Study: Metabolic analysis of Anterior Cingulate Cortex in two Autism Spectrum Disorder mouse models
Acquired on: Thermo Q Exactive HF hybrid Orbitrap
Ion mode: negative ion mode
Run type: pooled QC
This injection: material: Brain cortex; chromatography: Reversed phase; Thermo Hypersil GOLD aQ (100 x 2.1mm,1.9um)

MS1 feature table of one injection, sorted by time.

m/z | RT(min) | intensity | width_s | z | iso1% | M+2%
793.4412 | 15.83 | 6.3e4 | 14 | - | - | -
940.5960 | 15.83 | 5.7e4 | 6 | - | - | -
736.4546 | 15.83 | 5.6e4 | 6 | - | - | -
749.4318 | 15.85 | 1.7e5 | 16 | - | - | -
745.4654 | 15.85 | 1.3e5 | 15 | 1 | 53 | -
810.4428 | 15.85 | 1.1e5 | 11 | - | - | -
705.4255 | 15.85 | 8.8e4 | 17 | - | - | -
829.5947 | 15.85 | 6.2e4 | 14 | - | - | -
644.3958 | 15.85 | 5.8e4 | 9 | - | - | -
537.2339 | 15.85 | 5.7e4 | 19 | - | - | -
772.3514 | 15.85 | 5.3e4 | 8 | - | - | -
752.5633 | 15.86 | 2.1e5 | 17 | - | - | -
779.9314 | 15.86 | 1.6e5 | 10 | 2 | 84 | -
898.5811 | 15.86 | 1.4e5 | 18 | 1 | 58 | -
831.5968 | 15.86 | 1.2e5 | 25 | - | - | -
682.4233 | 15.86 | 1.0e5 | 54 | - | - | -
970.5383 | 15.86 | 8.3e4 | 11 | - | - | -
812.5083 | 15.88 | 2.5e5 | 7 | 1 | 48 | -
925.4793 | 15.88 | 1.5e5 | 23 | 2 | 94 | -
669.4489 | 15.88 | 1.4e5 | 12 | - | - | -
703.5151 | 15.88 | 1.1e5 | 15 | - | - | -
828.5442 | 15.88 | 9.6e4 | 17 | - | - | -
830.6360 | 15.88 | 7.4e4 | 10 | - | - | -
704.4258 | 15.88 | 7.4e4 | 13 | - | - | -
830.5531 | 15.88 | 7.1e4 | 13 | - | - | -
922.5870 | 15.88 | 7.0e4 | 16 | - | - | -
607.1634 | 15.88 | 5.8e4 | 17 | - | - | -
809.9396 | 15.89 | 1.2e5 | 9 | - | - | -
770.5727 | 15.89 | 8.3e4 | 4 | - | - | -
927.9665 | 15.89 | 8.1e4 | 27 | 2 | 90 | -
855.5610 | 15.89 | 6.6e4 | 6 | - | - | -
695.4386 | 15.89 | 6.5e4 | 14 | - | - | -
935.6094 | 15.89 | 5.1e4 | 11 | - | - | -
706.4807 | 15.90 | 2.6e5 | 15 | 1 | 40 | -
842.5547 | 15.90 | 2.5e5 | 17 | 1 | 50 | -
792.4892 | 15.90 | 2.4e5 | 16 | 1 | 47 | -
770.5331 | 15.90 | 2.2e5 | 13 | - | - | -
780.5671 | 15.90 | 1.9e5 | 15 | - | - | -
875.5856 | 15.90 | 1.9e5 | 16 | - | - | -
770.6131 | 15.90 | 1.8e5 | 9 | 1 | 43 | -
792.9592 | 15.90 | 1.6e5 | 7 | - | - | -
792.6463 | 15.90 | 1.1e5 | 10 | - | - | -
680.4243 | 15.90 | 9.8e4 | 17 | - | - | -
753.5652 | 15.90 | 9.2e4 | 16 | - | - | -
812.6271 | 15.90 | 8.7e4 | 13 | - | - | -
969.5382 | 15.90 | 8.6e4 | 15 | - | - | -
653.3774 | 15.90 | 6.4e4 | 8 | - | - | -
772.5877 | 15.90 | 6.0e4 | 13 | - | - | -
729.4709 | 15.92 | 2.0e5 | 15 | 1 | 51 | -
792.5074 | 15.92 | 1.7e5 | 13 | - | - | -
693.3348 | 15.92 | 9.0e4 | 21 | - | - | -
691.5180 | 15.92 | 9.0e4 | 33 | - | - | -
536.2372 | 15.92 | 7.1e4 | 14 | - | - | -
693.4451 | 15.92 | 7.0e4 | 26 | - | - | -
926.4814 | 15.92 | 6.6e4 | 28 | - | - | -
775.3589 | 15.92 | 6.2e4 | 23 | - | - | -
731.3531 | 15.92 | 5.7e4 | 31 | - | - | -
870.5548 | 15.94 | 1.5e5 | 9 | 1 | 46 | -
796.5919 | 15.94 | 1.0e5 | 13 | - | - | -
904.5713 | 15.94 | 1.0e5 | 10 | - | - | -
692.3386 | 15.94 | 9.9e4 | 19 | - | - | -
750.4340 | 15.94 | 9.6e4 | 21 | - | - | -
826.4135 | 15.94 | 8.5e4 | 29 | - | - | -
792.4650 | 15.94 | 8.2e4 | 11 | - | - | -
935.5492 | 15.94 | 8.1e4 | 31 | - | - | -
927.4680 | 15.94 | 7.6e4 | 14 | - | - | -
747.4374 | 15.94 | 6.5e4 | 9 | - | - | -
986.5468 | 15.94 | 6.5e4 | 14 | - | - | -
809.3283 | 15.94 | 6.5e4 | 11 | - | - | -
747.5788 | 15.94 | 6.2e4 | 9 | - | - | -
773.4131 | 15.94 | 6.1e4 | 5 | - | - | -
894.5502 | 15.94 | 6.1e4 | 26 | - | - | -
681.4232 | 15.95 | 1.3e5 | 19 | - | - | -
804.5279 | 15.95 | 1.3e5 | 11 | - | - | -
690.5100 | 15.95 | 1.2e5 | 9 | - | - | -
683.4208 | 15.95 | 1.2e5 | 20 | - | - | -
876.5965 | 15.95 | 9.8e4 | 32 | 1 | 78 | -
771.5358 | 15.95 | 9.7e4 | 14 | - | - | -
637.4155 | 15.95 | 9.1e4 | 47 | - | - | -
792.4408 | 15.95 | 8.9e4 | 14 | - | - | -
968.5502 | 15.95 | 8.5e4 | 34 | - | - | -
816.5385 | 15.95 | 8.2e4 | 16 | - | - | -
821.5323 | 15.95 | 7.2e4 | 8 | - | - | -
670.4525 | 15.95 | 6.7e4 | 12 | - | - | -
817.5051 | 15.95 | 6.3e4 | 6 | - | - | -
945.9403 | 15.95 | 5.3e4 | 8 | - | - | -
919.4882 | 15.97 | 1.6e5 | 10 | - | - | -
832.5866 | 15.97 | 1.3e5 | 8 | 1 | 45 | -
691.3378 | 15.97 | 1.3e5 | 23 | - | - | -
964.5417 | 15.97 | 1.1e5 | 11 | 1 | 90 | -
725.4301 | 15.97 | 1.1e5 | 18 | 1 | 67 | -
937.4798 | 15.97 | 1.1e5 | 29 | - | - | -
780.5195 | 15.97 | 1.0e5 | 10 | - | - | -
891.5786 | 15.97 | 9.2e4 | 15 | - | - | -
769.3155 | 15.97 | 8.8e4 | 40 | 1 | 71 | -
844.5635 | 15.97 | 7.0e4 | 13 | - | - | -
590.4151 | 15.97 | 6.3e4 | 24 | - | - | -
838.6097 | 15.97 | 5.6e4 | 11 | - | - | -
940.5434 | 15.97 | 5.6e4 | 6 | 1 | 95 | -
823.5759 | 15.97 | 5.1e4 | 6 | - | - | -
